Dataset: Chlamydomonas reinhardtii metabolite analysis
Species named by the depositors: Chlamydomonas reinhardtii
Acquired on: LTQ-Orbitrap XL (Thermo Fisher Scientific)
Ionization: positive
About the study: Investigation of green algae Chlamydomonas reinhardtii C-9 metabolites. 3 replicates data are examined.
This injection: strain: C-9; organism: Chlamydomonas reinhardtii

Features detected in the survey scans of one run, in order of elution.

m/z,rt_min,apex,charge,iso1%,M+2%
378.0349,1.06,9.4e5,-,-,-
378.0350,1.99,1.7e6,-,-,-
810.4408,1.99,2.6e5,2,84,-
819.4149,1.99,2.1e5,-,-,-
810.4404,4.83,1.9e5,-,-,-
818.4120,5.02,2.3e7,2,83,-
821.4055,5.02,1.8e7,2,95,-
257.1623,5.02,1.6e7,-,-,-
540.6122,5.02,1.2e7,3,91,-
380.0320,5.02,8.2e6,1,12,9
832.3967,5.02,7.7e6,2,77,-
553.2609,5.02,7.6e6,3,77,-
843.4539,5.02,4.6e6,1,56,-
829.3914,5.02,4.2e6,2,62,-
415.1975,5.02,4.2e6,2,40,-
607.2650,5.02,4.0e6,1,24,8
1126.0444,5.02,3.8e6,-,-,-
379.0383,5.02,3.6e6,1,7,28
547.9358,5.02,3.4e6,3,83,-
415.4481,5.02,2.8e6,-,-,-
1619.8228,5.02,2.2e6,1,96,38
411.2032,5.02,1.8e6,2,36,-
625.2754,5.02,1.8e6,1,31,-
840.3946,5.02,1.6e6,-,-,-
1114.5527,5.02,1.5e6,2,123,-
586.6348,5.02,1.4e6,3,83,-
411.4538,5.02,1.3e6,-,-,-
235.1859,5.02,1.3e6,-,-,-
826.4098,5.02,1.3e6,-,-,-
1080.2175,5.02,1.2e6,3,183,-
236.1779,5.02,1.1e6,-,-,-
235.1744,5.02,1.0e6,-,-,-
1620.3239,5.02,9.3e5,2,229,-
579.2698,5.02,8.1e5,1,28,-
1088.2139,5.02,7.5e5,-,-,-
820.4016,5.02,7.5e5,-,-,-
612.2899,5.02,6.4e5,-,-,-
810.3845,5.02,6.3e5,1,54,-
820.1531,5.02,6.3e5,2,57,-
812.9190,5.02,6.0e5,-,-,-
609.3037,5.02,4.8e5,-,-,-
845.9331,5.02,4.7e5,1,77,-
810.4518,5.02,4.7e5,2,81,-
810.3743,5.02,4.1e5,-,-,-
612.8184,5.02,4.0e5,-,-,-
874.4440,5.02,3.9e5,-,-,-
641.2705,5.02,3.4e5,-,-,-
890.9396,5.02,3.2e5,2,55,-
802.9016,5.02,3.0e5,-,-,-
878.4413,5.02,2.8e5,2,116,-
198.7565,5.02,2.7e5,-,-,-
411.9545,5.02,2.6e5,-,-,-
415.9499,5.02,2.6e5,-,-,-
810.3414,5.02,2.4e5,2,74,-
810.3642,5.02,2.4e5,-,-,-
838.9256,5.02,2.4e5,-,-,-
235.1723,5.02,2.4e5,-,-,-
743.0329,5.02,2.3e5,3,76,-
809.4074,5.02,2.2e5,-,-,-
831.4059,5.02,2.0e5,-,-,-
174.1277,5.22,1.7e6,1,12,-
1118.7230,5.22,6.7e5,1,70,23
170.0964,5.22,6.5e5,1,10,-
1146.7540,5.22,6.2e5,1,72,27
271.1879,5.22,3.6e5,1,9,-
249.2059,5.22,2.6e5,-,-,-
502.3008,5.26,2.4e6,1,26,-
507.2561,5.26,1.1e6,1,22,-
504.3164,5.26,8.5e5,1,30,-
1342.8662,5.26,4.7e5,1,78,37
262.1142,5.26,4.2e5,-,-,-
509.2717,5.26,4.0e5,-,-,-
742.5384,5.26,2.5e5,1,44,-
1364.8514,5.26,2.4e5,1,112,71
473.3110,5.26,2.4e5,-,-,-
740.5210,5.26,2.0e5,-,-,-
474.3785,5.30,3.3e8,1,29,5
498.3780,5.30,4.2e7,1,32,-
734.5925,5.30,3.8e7,1,47,9
500.3939,5.30,2.5e7,1,29,-
756.5770,5.30,2.5e7,1,51,-
947.7507,5.30,2.0e7,1,60,-
969.7349,5.30,1.6e7,1,58,-
732.5772,5.30,1.4e7,1,44,-
704.5459,5.30,1.2e7,1,47,-
758.5932,5.30,1.0e7,1,55,7
706.5618,5.30,6.1e6,1,46,-
754.5614,5.30,6.0e6,1,51,-
726.5302,5.30,6.0e6,1,51,-
728.5463,5.30,3.8e6,1,50,-
710.5929,5.30,3.8e6,1,44,10
1229.9491,5.30,3.4e6,1,83,-
736.6105,5.30,3.4e6,1,54,-
991.7193,5.30,3.3e6,-,-,-
760.6097,5.30,3.3e6,1,48,11
467.2640,5.30,3.2e6,1,24,-
730.5619,5.30,3.2e6,1,57,-
1207.9649,5.30,3.2e6,1,81,-
502.4095,5.30,3.2e6,1,27,-
708.5777,5.30,2.5e6,1,36,-
